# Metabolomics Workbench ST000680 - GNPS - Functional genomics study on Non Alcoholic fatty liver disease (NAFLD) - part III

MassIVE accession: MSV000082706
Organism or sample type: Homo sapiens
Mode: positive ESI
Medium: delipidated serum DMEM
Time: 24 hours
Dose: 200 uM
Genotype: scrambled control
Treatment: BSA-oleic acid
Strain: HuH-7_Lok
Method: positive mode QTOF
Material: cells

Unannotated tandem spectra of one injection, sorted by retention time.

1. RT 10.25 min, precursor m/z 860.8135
• 339.2902;8
• 535.4701;8
• 547.4715;10
• 549.4873;13
• 561.4853;100
• 563.5018;57
• 573.4873;16
• 575.5009;90
• 577.5170;6
• 587.5018;21
• 589.5164;94
• 591.5308;6
• 601.5184;28
• 603.5330;37
• 615.5335;6
• 825.7298;4
• 843.7410;25
• 858.0187;4

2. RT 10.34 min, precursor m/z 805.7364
• 521.4540;6
• 523.4739;47
• 549.4860;72
• 551.5043;100
• 577.5132;38
• 577.5493;7

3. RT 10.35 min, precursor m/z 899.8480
• 289.2510;9
• 339.2881;14
• 340.2911;8
• 574.4867;8
• 575.5006;67
• 576.5043;100
• 577.5167;22
• 578.5196;36
• 599.5016;26
• 600.5036;52
• 601.5159;12
• 602.5195;23
• 603.5316;16
• 604.5352;31
• 625.5165;8
• 626.5215;18
• 627.5321;17
• 628.5361;40
• 629.5474;8
• 630.5495;20
• 864.7495;10
• 882.7597;47

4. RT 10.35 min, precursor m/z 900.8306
• 339.2891;7
• 340.2912;5
• 575.5002;30
• 576.5067;43
• 577.5091;48
• 578.5192;13
• 579.5216;13
• 599.5002;6
• 600.5038;18
• 601.5152;100
• 602.5180;7
• 603.5315;55
• 604.5364;10
• 605.5388;11
• 626.5189;4
• 627.5264;10
• 628.5358;12
• 629.5438;27
• 630.5506;6
• 631.5561;7
• 865.7510;6
• 883.7662;34

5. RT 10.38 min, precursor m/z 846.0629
• 523.4636;8
• 545.4513;5
• 546.4546;7
• 547.4664;55
• 548.4799;8
• 549.4868;40
• 550.4756;7
• 551.5174;10
• 563.4998;38
• 573.4655;10
• 573.4929;23
• 574.5073;8
• 575.5011;100
• 576.5021;22
• 577.5164;96
• 601.5125;16
• 603.5319;23
• 603.5626;8
• 810.7034;5
• 827.7429;4
• 828.7260;4
• 829.7666;6

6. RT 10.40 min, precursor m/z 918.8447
• 88.1136;20
• 605.5449;2
• 612.8834;3
• 613.8899;33
• 614.8925;11
• 918.8395;100

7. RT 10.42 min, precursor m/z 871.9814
• 339.2999;5
• 548.4653;13
• 549.4790;11
• 549.4979;27
• 551.4774;5
• 572.4754;6
• 573.4846;59
• 575.5007;26
• 576.4841;5
• 577.5108;10
• 577.5419;6
• 589.5193;6
• 591.5257;6
• 599.4955;11
• 600.5038;7
• 601.5097;31
• 602.5045;5
• 603.5392;100
• 604.5237;10
• 627.5033;5
• 784.5861;15
• 854.7498;9

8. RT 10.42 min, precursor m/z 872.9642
• 289.2519;4
• 339.2886;5
• 549.4844;47
• 573.4855;72
• 575.5028;30
• 577.5122;20
• 599.5021;14
• 601.5151;29
• 603.5325;100
• 855.7368;15

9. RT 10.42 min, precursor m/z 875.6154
• 237.2214;4
• 263.2369;6
• 265.2524;6
• 313.2737;7
• 339.2894;14
• 340.2934;9
• 549.4866;9
• 550.4897;17
• 574.4896;5
• 575.5003;88
• 576.5038;100
• 577.5156;60
• 578.5184;72
• 601.5170;37
• 602.5203;55
• 603.5316;66
• 604.5348;83
• 630.5530;6
• 840.7465;7
• 858.7603;37
• 872.9852;6

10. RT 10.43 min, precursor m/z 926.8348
• 289.2515;6
• 339.2892;7
• 575.5012;14
• 577.5142;5
• 578.5204;8
• 579.5250;6
• 601.5178;48
• 602.5213;11
• 603.5316;64
• 604.5374;8
• 605.5372;10
• 626.5201;7
• 627.5321;100
• 629.5483;47
• 655.5637;15
• 891.7747;10
• 909.7863;57

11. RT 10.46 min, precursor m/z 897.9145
• 551.5007;28
• 552.5038;42
• 573.4904;40
• 574.4834;100
• 575.5098;86
• 576.5046;24
• 577.5082;24
• 598.4864;43
• 599.5075;92
• 601.4992;34
• 603.5232;65
• 603.5533;39
• 615.5208;15
• 626.5228;25
• 627.5324;37
• 627.5547;15
• 628.5236;20
• 628.5505;25
• 629.5576;25
• 880.7326;23
• 883.7762;23
• 897.9107;78

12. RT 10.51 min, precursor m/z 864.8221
• 550.4907;5
• 551.4944;6
• 562.4906;6
• 563.4986;37
• 564.5040;100
• 565.5085;100
• 566.5219;9
• 567.5204;10
• 575.5002;6
• 576.5073;18
• 577.5137;42
• 578.5203;53
• 579.5239;61
• 589.5179;12
• 590.5213;47
• 591.5253;62
• 592.5349;31
• 593.5364;38
• 603.5327;5
• 604.5373;17
• 605.5377;25
• 847.7569;12

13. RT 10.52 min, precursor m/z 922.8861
• 88.1133;100
• 89.0724;5
• 89.1167;22
• 577.5183;29
• 601.5232;13
• 603.5453;9
• 627.5356;16
• 649.5175;6
• 900.8109;7
• 905.7943;6
• 919.9041;4

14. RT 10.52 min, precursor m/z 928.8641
• 271.2408;6
• 272.2442;5
• 289.2514;9
• 290.2547;9
• 339.2880;12
• 340.2915;13
• 341.2957;4
• 577.5059;4
• 602.5166;4
• 603.5305;43
• 604.5339;100
• 605.5375;99
• 627.5315;18
• 628.5347;57
• 629.5382;64
• 630.5498;5
• 631.5541;6
• 893.7828;10
• 911.7943;47
• 925.8516;5

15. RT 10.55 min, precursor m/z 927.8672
• 271.2416;6
• 289.2525;10
• 290.2559;5
• 339.2893;14
• 340.2934;8
• 603.5325;69
• 604.5358;100
• 627.5331;33
• 628.5358;63
• 892.7794;7
• 910.7924;33
• 924.8424;5

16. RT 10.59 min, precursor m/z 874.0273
• 184.0733;4
• 549.4938;25
• 551.5073;18
• 573.4837;26
• 574.4824;59
• 575.5016;100
• 576.4977;22
• 577.5115;11
• 577.5352;15
• 591.5018;8
• 591.5306;8
• 591.5493;23
• 601.5208;45
• 601.5455;51
• 602.5242;46
• 603.5312;86
• 604.5461;31
• 604.5728;8

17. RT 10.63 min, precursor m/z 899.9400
• 205.1845;7
• 265.2659;9
• 339.2911;7
• 575.5002;43
• 576.5076;41
• 577.5149;100
• 578.5257;19
• 599.5052;13
• 599.5226;11
• 600.4833;7
• 600.5111;11
• 601.5225;77
• 603.5349;80
• 604.5128;8
• 604.5333;9
• 616.6384;10
• 627.5309;25
• 628.5351;19
• 630.5417;7
• 882.7631;36
• 883.7906;19
• 896.9290;8

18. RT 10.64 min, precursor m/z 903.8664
• 265.2514;7
• 339.2883;6
• 576.5043;7
• 577.5158;17
• 578.5185;24
• 601.5170;4
• 602.5203;9
• 603.5291;80
• 604.5332;100
• 605.5523;12
• 606.1495;7
• 606.5400;16
• 629.5471;11
• 630.5501;22
• 632.5662;8
• 886.7884;34
• 900.9299;5

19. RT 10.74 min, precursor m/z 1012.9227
• 88.1131;4
• 102.1287;14
• 1012.9183;100

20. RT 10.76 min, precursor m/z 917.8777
• 578.5200;5
• 589.5184;6
• 590.5206;12
• 591.5316;14
• 592.5358;27
• 603.5320;26
• 604.5369;51
• 605.5486;7
• 606.5516;13
• 615.5312;7
• 616.5356;16
• 617.5482;51
• 618.5517;100
• 620.5671;9
• 629.5472;9
• 630.5530;20
• 631.5630;7
• 632.5659;15
• 643.5629;6
• 644.5654;14
• 899.8868;8
• 900.8074;20

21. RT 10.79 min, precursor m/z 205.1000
• 93.0378;12
• 119.9713;9
• 121.0266;15
• 122.9391;14
• 127.9524;18
• 128.9559;5
• 149.0227;100
• 163.9683;19
• 169.9692;19
• 170.9708;25
• 186.9793;17
• 187.9961;17
• 188.0675;6

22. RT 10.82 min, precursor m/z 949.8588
• 88.1135;100
• 89.1169;9
• 604.5371;6
• 607.5574;4

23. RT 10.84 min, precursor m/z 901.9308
• 339.2882;4
• 575.4955;5
• 576.5001;6
• 577.5189;23
• 578.5218;29
• 601.5157;31
• 602.5170;75
• 603.5310;100
• 604.5312;50
• 627.5229;5
• 628.5322;7
• 629.5446;5
• 630.5629;5
• 884.7784;17

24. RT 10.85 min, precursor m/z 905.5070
• 265.2518;5
• 576.5059;4
• 577.5173;20
• 578.5212;26
• 579.5338;7
• 580.5366;10
• 603.5323;67
• 604.5362;70
• 605.5471;100
• 606.5505;94
• 631.5647;17
• 632.5677;28
• 633.5793;5
• 634.5844;9
• 888.8069;12

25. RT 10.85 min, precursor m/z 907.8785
• 578.5178;9
• 579.5222;14
• 580.5284;11
• 581.5350;6
• 603.5353;8
• 604.5358;31
• 605.5409;68
• 606.5475;94
• 607.5547;100
• 608.5574;79
• 632.5633;7
• 633.5698;13
• 634.5748;12
• 890.8118;8

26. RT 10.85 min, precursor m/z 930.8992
• 265.2509;6
• 339.2878;6
• 575.4997;13
• 577.5148;20
• 603.5288;74
• 605.5436;43
• 629.5450;40
• 631.5600;100
• 633.5801;14
• 657.5766;24
• 659.5933;20
• 895.8080;5
• 913.8161;37
• 927.8724;7

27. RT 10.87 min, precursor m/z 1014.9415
• 88.1136;1
• 102.1281;18
• 1014.9337;100

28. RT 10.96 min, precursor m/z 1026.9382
• 88.1129;10
• 603.5353;1
• 925.7779;1
• 1023.6442;2
• 1026.9336;100

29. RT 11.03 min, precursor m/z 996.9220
• 591.5340;14
• 603.5331;11
• 615.5350;9
• 617.5468;10
• 619.5669;16
• 631.5663;11
• 641.5503;25
• 645.5846;17
• 659.5911;40
• 669.5775;19
• 671.6025;11
• 673.6118;16
• 681.5790;8
• 683.5936;12
• 695.5953;8
• 697.6107;85
• 699.6196;15
• 709.6064;14
• 711.6227;11
• 723.6219;14
• 961.8603;14
• 979.8650;100

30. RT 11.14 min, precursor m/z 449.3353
• 59.0636;44
• 301.1440;7
• 449.3339;100
